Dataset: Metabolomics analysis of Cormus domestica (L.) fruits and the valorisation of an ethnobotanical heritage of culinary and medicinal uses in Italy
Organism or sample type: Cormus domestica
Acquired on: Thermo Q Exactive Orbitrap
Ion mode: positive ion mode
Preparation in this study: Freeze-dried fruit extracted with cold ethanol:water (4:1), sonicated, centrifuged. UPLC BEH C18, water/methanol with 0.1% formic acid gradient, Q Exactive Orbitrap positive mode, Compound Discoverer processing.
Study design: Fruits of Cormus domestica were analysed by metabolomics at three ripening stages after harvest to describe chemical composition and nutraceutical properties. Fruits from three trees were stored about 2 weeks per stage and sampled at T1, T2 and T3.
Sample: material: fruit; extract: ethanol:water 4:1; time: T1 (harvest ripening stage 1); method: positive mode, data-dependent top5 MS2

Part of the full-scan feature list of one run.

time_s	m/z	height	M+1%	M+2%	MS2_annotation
32	159.0649	2.4e7	8	-	C7H11O4+
32	383.1154	1.4e7	12	-
32	113.0343	9.4e6	-	-
32	139.0387	7.6e6	-	-
32	177.0755	7.4e6	-	-
32	101.0232	7.4e6	-	-
32	113.0595	7.2e6	-	-
32	85.0283	2.8e8	4	1
32	180.0865	8.4e7	6	1
32	198.0970	7.2e7	6	2
32	193.0704	2.0e7	8	-	C7H13O6+
32	226.1281	1.5e7	8	-
32	133.0493	1.1e7	9	-
32	113.0231	1.0e7	-	-
32	143.0337	1.0e7	8	20
32	179.0548	9.4e6	9	-
32	127.0153	7.1e6	-	-
32	157.0493	6.9e6	-	-
33	161.0442	9.0e6	-	-	C6H9O5+
33	233.0627	7.6e6	-	-
34	314.1079	2.4e7	13	-	C10H20NO10+
34	319.0634	2.3e7	11	-	C10H16NaO10+
34	157.0106	1.6e8	4	-
34	89.0232	1.7e7	4	-	C3H5O3+
35	217.0679	1.3e7	8	-
35	215.0522	1.1e7	8	-
35	124.0392	1.0e7	8	-	C6H6NO2+
35	210.0969	8.3e6	-	-	C7H16NO6+
38	229.1544	1.3e7	-	-	C11H21N2O3+
40	227.0159	1.8e7	7	-
40	222.0605	1.4e7	10	-
40	143.0337	8.2e6	-	-
41	215.0161	1.1e8	6	1
41	210.0607	3.9e7	8	-	Citric acid, C6H8O7 [M+NH4]+
41	129.0180	3.2e7	6	-
41	139.0024	2.1e7	6	-
41	147.0286	1.7e7	6	-
41	175.0235	1.5e7	8	-	C6H7O6+
41	193.0341	9.1e6	6	-	C6H9O7+
41	111.0075	8.7e6	5	-
41	241.1543	6.9e6	14	-	C12H21N2O3+
41	170.0809	8.7e6	8	-	pyridoxine, C8H11NO3 [M+H]+
42	85.0284	6.5e7	-	-	C4H5O2+
42	182.0810	9.4e6	-	-
49	231.0839	2.5e7	8	1
55	171.0263	3.5e7	5	-
60	85.0283	3.7e7	-	-	C4H5O2+
61	132.1018	4.6e7	7	-	C6H14NO2+
64	122.0963	2.7e7	-	-	C8H12N+
65	231.0839	6.3e7	9	1
65	219.0264	8.2e6	7	-
66	315.1049	8.4e6	13	-
71	145.0494	3.2e7	-	-
78	145.0495	2.9e7	-	-
78	275.1100	8.5e6	12	-
86	325.0893	8.9e6	14	3	C13H18NaO8+
91	122.0963	6.8e7	8	-	C8H12N+
93	231.0839	1.4e7	8	1
95	85.0283	2.2e7	-	-
100	145.0495	2.5e7	-	-
108	205.0682	2.7e7	6	-
108	219.0264	1.2e7	6	6
113	85.0284	2.1e7	-	-
114	166.0862	2.7e7	9	-	Phenylalanine, C9H11NO2 [M+H]+
114	120.0807	9.4e6	8	-	C8H10N+
118	85.0284	1.8e7	-	-	C4H5O2+
120	138.0913	6.9e6	11	-
131	145.0495	2.2e7	-	-
131	85.0284	1.7e7	-	-	C4H5O2+
146	145.0495	2.4e7	-	-
148	185.0420	8.2e7	6	1
148	163.0600	1.8e7	7	1	C6H11O5+
152	355.0998	7.0e6	14	2
157	205.0682	1.2e7	6	-
159	220.1179	7.0e6	10	-	pantothenic acid, C9H17NO5 [M+H]+
167	152.1069	9.3e6	9	-	C9H14NO+
168	163.0388	2.4e8	-	-
170	353.0867	1.9e7	18	-
170	375.0685	1.3e7	18	-
170	370.1130	9.0e6	18	-	C16H20NO9+
170	398.1444	7.0e6	19	-
175	377.0844	6.2e7	17	3
175	205.0681	9.6e6	-	-
176	163.0388	4.8e8	10	-
176	355.1024	3.9e8	18	3	C16H19O9+
176	195.0652	4.5e7	11	-
176	181.0494	2.5e7	10	-
176	731.1792	1.7e7	37	10	C32H36NaO18+
176	135.0439	1.4e7	8	-
176	400.1600	1.4e7	20	-	C18H26NO9+
176	393.0580	7.1e6	19	7
187	181.0834	1.7e7	8	-
190	205.0971	1.1e8	12	-	Tryptophan, C11H12N2O2 [M+H]+
190	188.0706	5.6e7	11	-
190	209.0783	2.2e7	10	-
190	169.0859	1.7e7	9	-
191	116.9858	9.0e6	-	-
198	155.1541	1.2e7	10	-	C9H19N2+
198	116.9858	9.6e6	-	-
199	197.0784	1.6e7	8	-
200	127.1116	1.4e7	9	-
201	145.1222	9.7e6	10	-	C8H17O2+
202	185.1148	3.6e7	8	-
203	116.9858	1.0e7	-	-
203	109.1011	7.4e6	9	-	C8H13+
205	114.0913	2.2e7	7	-	C6H12NO+
208	147.0439	2.6e7	-	-	C9H7O2+
211	147.0439	3.8e7	10	-	C9H7O2+
211	339.1076	2.4e7	18	3
211	361.0893	1.8e7	16	2	C16H18NaO8+
214	163.0388	1.0e7	9	-
215	116.9858	1.1e7	-	-
216	209.0784	3.5e7	9	-
216	169.0858	1.8e7	10	-	C9H13O3+
216	232.1542	9.4e6	12	4
216	163.9765	9.1e6	3	-
216	204.1230	8.0e6	11	-	C9H18NO4+
221	305.0656	7.9e6	16	-	C15H13O7+
222	169.0495	3.2e7	8	-
222	353.0842	1.0e7	17	-
224	130.1590	5.1e7	9	-
227	355.1023	1.4e7	17	-	C16H19O9+
227	163.0388	1.0e7	8	-
227	377.0841	8.2e6	17	-	C16H18NaO9+
228	579.1496	7.1e6	31	7
229	167.0703	1.3e7	10	-
231	116.9858	1.1e7	-	-
232	197.0784	5.0e7	9	-
233	130.1590	2.1e7	-	-
233	177.0545	1.4e7	10	-
233	369.1179	9.4e6	18	3	C17H21O9+
234	211.0939	8.4e6	9	-
234	235.0940	7.7e6	10	-
236	267.1203	1.3e7	13	-	C12H20NaO5+
237	138.0913	2.0e7	10	-	C8H12NO+
238	163.0389	6.9e7	10	-
238	355.1026	4.6e7	17	3	C16H19O9+
238	377.0843	2.1e7	17	3	C16H18NaO9+
238	195.0652	1.0e7	10	-
240	349.0895	1.7e7	16	-
240	185.0808	9.9e6	10	-	C9H13O4+
240	344.1339	6.9e6	15	-	C15H22NO8+
241	480.1475	1.4e7	23	-	amygdalin, C20H27NO11 [M+Na]+
241	267.1203	1.3e7	12	-
250	317.1207	1.1e7	13	-	C12H22NaO8+
250	191.0678	1.9e7	9	-
250	169.0858	1.4e7	10	-
250	109.0647	8.0e6	8	-	C7H9O+
251	389.1781	1.3e7	17	3	C16H30NaO9+
252	267.1203	1.7e7	12	-
253	193.0835	3.8e7	9	-
253	111.0804	1.6e7	7	-
253	153.0909	8.8e6	9	-
253	171.1014	7.5e6	10	-	C9H15O3+
254	211.0940	1.2e7	8	-
255	291.0864	3.3e7	17	-	C15H15O6+
256	227.1253	1.5e7	11	-
259	193.0836	2.3e7	9	-
259	289.0708	2.0e7	16	2	C15H13O6+
259	111.0804	9.1e6	7	-	C7H11O+
261	116.9858	1.0e7	-	-
263	153.0545	1.7e7	9	-
263	169.0495	1.2e7	8	-
263	295.1153	1.1e7	14	-
263	331.1023	8.1e6	15	-
263	441.1732	2.6e7	20	4
263	257.1382	1.1e7	12	-	C13H21O5+
265	267.1204	2.1e7	13	-	C12H20NaO5+
266	116.9858	1.2e7	-	-
267	269.1359	7.0e6	13	-
268	425.1417	1.6e7	21	-
269	351.1049	7.0e6	17	-	C15H20NaO8+
274	271.1153	2.1e7	12	-
275	283.1153	1.9e7	13	-
277	116.9858	1.3e7	-	-
278	269.1359	7.9e6	12	-
278	375.1260	6.9e6	15	-	C14H24NaO10+
279	227.1252	1.4e7	11	-
279	409.1831	1.1e7	22	-
280	207.1379	1.9e7	13	-	C13H19O2+
280	329.1569	7.4e6	15	-
281	271.1153	3.5e7	12	-
281	283.1152	1.2e7	14	-
281	245.1859	7.4e6	10	-
290	283.1153	1.6e7	12	-
290	169.0858	1.3e7	10	-	C9H13O3+
290	209.0783	1.0e7	10	-
292	207.0990	8.0e6	11	-
293	251.1254	2.0e7	13	-
293	221.0783	7.7e6	10	-	C10H14NaO4+
298	237.1574	4.1e7	11	-
298	215.1755	2.9e7	12	-	C11H23N2O2+
298	116.9858	1.7e7	-	-
299	271.1153	3.0e7	13	-
300	405.1730	1.3e7	17	-
300	210.1099	7.4e6	-	-
301	279.1203	8.3e6	14	-	C13H20NaO5+
302	291.0977	6.0e7	15	1
302	313.0795	2.9e7	14	-
306	439.1575	2.9e7	22	-
306	434.2019	1.3e7	22	-
307	241.0682	6.7e7	9	1	C9H14O6 [M+Na]+
307	159.0651	2.9e7	8	-
307	236.1129	1.8e7	10	-
307	116.9858	1.7e7	-	-
308	249.1121	1.1e7	17	-	C14H17O4+
309	223.0939	7.6e6	10	-
310	271.1153	2.2e7	11	-
312	116.9859	1.8e7	-	-
313	369.1520	1.7e7	17	-	C16H26NaO8+
313	249.1116	8.0e6	15	-
316	329.1572	2.6e7	15	2
316	267.1203	1.0e7	12	-
316	109.1011	9.9e6	9	-
319	313.1621	7.5e6	15	-
322	475.3258	8.0e7	26	4
322	453.3437	3.4e7	26	4	C24H45N4O4+
323	237.1096	1.0e7	11	-
325	116.9858	2.0e7	-	-
327	329.1570	1.1e7	14	-
328	251.1253	1.5e7	13	-	C12H20NaO4+
330	465.1028	3.1e7	22	5	Hyperoside, C21H20O12 [M+H]+
330	487.0846	2.7e7	23	5
330	487.2147	1.1e7	23	-
330	303.0497	7.8e6	16	-
331	237.1096	1.8e7	11	-
332	313.1620	8.3e6	15	-
334	611.1606	1.8e7	31	8
334	633.1423	1.2e7	31	7
335	355.1726	1.6e7	18	-	C16H28NaO7+
337	116.9858	2.1e7	-	-
338	295.1515	7.3e6	-	-
339	209.1146	1.1e7	11	-
340	109.1011	5.0e7	9	-	C8H13+
340	329.1570	1.7e7	16	2
340	127.1116	1.2e7	8	-
341	167.1041	7.6e7	8	-
341	265.1522	8.5e6	-	-
344	116.9858	2.1e7	-	-
346	350.2413	1.8e7	18	-
346	295.1516	1.1e7	15	-
346	328.2593	1.0e7	17	-	C17H34N3O3+
347	195.0991	2.1e7	9	-
347	239.1253	1.9e7	12	-	C11H20NaO4+
347	349.2647	1.7e7	41	-
348	241.1045	1.2e7	9	-
352	185.1147	4.0e7	9	-
353	163.1327	9.2e6	9	-
354	588.4100	1.5e8	33	6
354	566.4279	7.4e7	34	7	C30H56N5O5+
354	283.7175	5.4e7	33	-
354	302.6907	8.0e6	34	-
356	295.1515	7.7e6	15	-
357	239.1251	7.1e6	11	-	C11H20NaO4+
357	116.9858	2.2e7	-	-
357	223.1303	1.3e7	11	-
357	123.1167	1.0e7	10	-	C9H15+
358	331.1725	8.6e6	14	-
358	329.1569	7.9e6	15	-
362	501.1000	1.0e7	23	-
364	405.8067	1.6e7	47	-
364	416.7975	9.8e6	46	-
366	331.1727	7.2e7	15	2	C14H28NaO7+
366	111.1167	1.0e7	9	-	C8H15+
366	129.1272	9.6e6	8	-
366	123.0803	4.4e7	8	-	C8H11O+
366	237.1096	4.4e7	12	-
366	215.1277	2.0e7	12	-	C11H19O4+
366	181.1221	1.0e7	13	-
367	419.1886	3.2e7	18	3
367	414.2330	1.5e7	18	-
369	253.1044	1.0e7	13	-
373	235.1303	1.1e7	13	-
374	116.9858	2.4e7	-	-
377	355.1726	1.4e7	17	-	C16H28NaO7+
377	153.1272	7.8e6	12	-
378	462.3484	1.1e7	55	-
379	340.2595	9.6e8	41	-
379	679.5120	1.8e8	41	9
379	351.2506	1.3e8	39	-
379	371.2156	8.2e6	58	-
380	701.4941	2.0e8	41	9
380	359.2325	2.9e7	35	-
380	362.2411	2.6e7	42	-
380	367.2188	1.1e7	47	-
383	295.1515	8.1e6	15	-
389	123.0803	1.1e7	9	-	C8H11O+
389	145.0494	8.1e6	-	-	C6H9O4+
390	417.1729	1.6e7	17	-	C17H30NaO10+
390	395.1910	6.9e6	23	-	C17H31O10+
393	116.9858	2.6e7	-	-
395	323.1464	6.9e6	-	-
396	169.1198	2.7e8	9	-
396	111.1168	8.7e7	9	-	C8H15+
396	129.1273	5.7e7	8	-	C8H17O+
396	231.0902	1.4e7	10	-
396	255.0567	1.1e7	7	56
396	377.2210	1.0e7	-	-
396	263.1165	8.1e6	12	-
396	247.0626	7.4e6	-	-
397	396.8016	1.1e9	50	-
397	792.5956	1.1e8	49	13
397	423.7606	1.2e7	43	-
397	427.7579	1.2e7	42	-
397	436.2173	9.3e6	22	-	C19H34NO10+
398	407.7927	1.5e8	46	-
398	814.5778	1.4e8	49	13
398	418.7831	3.1e7	47	-
398	415.7745	2.9e7	52	-
398	153.1272	1.3e7	12	-
398	441.1728	1.3e7	22	-	C19H30NaO10+
401	116.9858	2.5e7	-	-
404	127.0388	1.2e7	-	-
404	373.1466	9.7e6	17	-	C15H26NaO9+
405	116.9858	2.7e7	-	-
408	207.1353	1.1e7	13	-
412	453.3437	4.2e8	54	-
412	464.3347	8.7e7	53	-
412	927.6612	6.2e7	56	16
412	475.3253	3.5e7	56	-
412	905.6790	1.8e7	53	16
412	472.3167	1.8e7	57	-
414	116.9858	2.7e7	-	-
417	116.9858	2.7e7	-	-
422	318.2790	1.8e7	21	3	C21H36NO+
423	205.1434	6.2e7	10	-
423	509.8856	4.4e7	62	-
423	531.8672	2.4e7	62	-
423	520.8763	1.6e7	64	-
423	222.1698	1.5e7	10	-
424	227.1252	3.1e8	10	1
424	87.0440	2.9e7	4	-
424	250.2010	8.8e6	13	-
425	116.9858	3.0e7	-	-
426	283.1878	7.8e6	14	-
433	279.1565	7.2e6	15	-	C14H24NaO4+
435	225.1095	1.2e7	10	-
435	318.2790	1.1e7	24	-	C21H36NO+
437	116.9858	3.0e7	-	-
437	265.1045	9.1e6	13	-
440	116.9858	3.1e7	-	-
440	320.2946	8.5e6	23	-
443	318.2791	1.2e7	22	-	C21H36NO+
445	116.9858	3.1e7	-	-
448	213.1460	4.6e7	11	-
452	320.2946	8.3e6	-	-
455	245.0784	5.4e7	13	-
455	177.0544	1.9e7	10	-
455	223.0963	1.3e7	13	-
456	149.0231	1.6e7	9	-
456	318.2790	1.6e7	23	-	C21H36NO+
459	116.9858	3.4e7	-	-
459	320.2946	9.3e6	22	-
463	237.1459	1.4e7	12	-	C12H22NaO3+
464	158.1538	4.0e7	9	-
464	180.1357	1.8e7	9	-
465	116.9858	3.4e7	-	-
469	320.2946	1.0e7	23	-
471	116.9858	3.6e7	-	-
473	318.2790	1.6e7	23	-	C21H36NO+
479	320.2946	1.3e7	21	-
483	116.9858	3.7e7	-	-
484	172.1694	1.1e7	11	-	C10H22NO+
487	183.0804	8.8e7	14	1
487	116.9858	3.8e7	-	-
490	116.9858	3.8e7	-	-
492	318.2791	2.2e7	25	-	C21H36NO+
493	271.1879	7.9e6	13	-
495	255.1565	7.3e6	14	-
496	116.9858	3.7e7	-	-
498	320.2947	1.8e7	22	-
504	249.1825	4.0e7	15	-
504	227.2004	1.9e7	13	-
504	255.1565	7.0e6	13	-
507	320.2948	1.9e7	21	-
508	249.1460	8.4e6	15	-
511	253.1409	9.4e6	11	-
514	245.1147	7.5e6	14	-
520	239.1617	5.0e7	12	-
524	214.2528	5.2e7	14	-
524	164.9843	1.2e7	-	-
526	346.3103	7.9e6	24	-
527	437.1936	1.5e8	26	4
527	415.2117	6.1e7	26	4
527	432.2383	5.3e7	24	4
527	149.0960	3.1e7	11	-
527	453.1671	1.7e7	26	6
527	851.3972	1.3e7	52	19
527	474.2847	9.1e6	27	-
527	460.2690	8.2e6	29	-	C26H38NO6+
528	200.2372	3.4e7	14	-	C13H30N+
531	230.2477	4.1e8	15	1
531	116.9858	4.7e7	-	-
531	459.4880	1.4e7	28	-
532	320.2947	2.5e7	21	2	C21H38NO+
535	279.1929	8.7e6	16	-
538	299.1617	7.6e6	18	-
540	149.0120	5.0e7	-	-
540	437.1932	1.7e7	28	-
540	346.3103	9.1e6	24	-	C23H40NO+
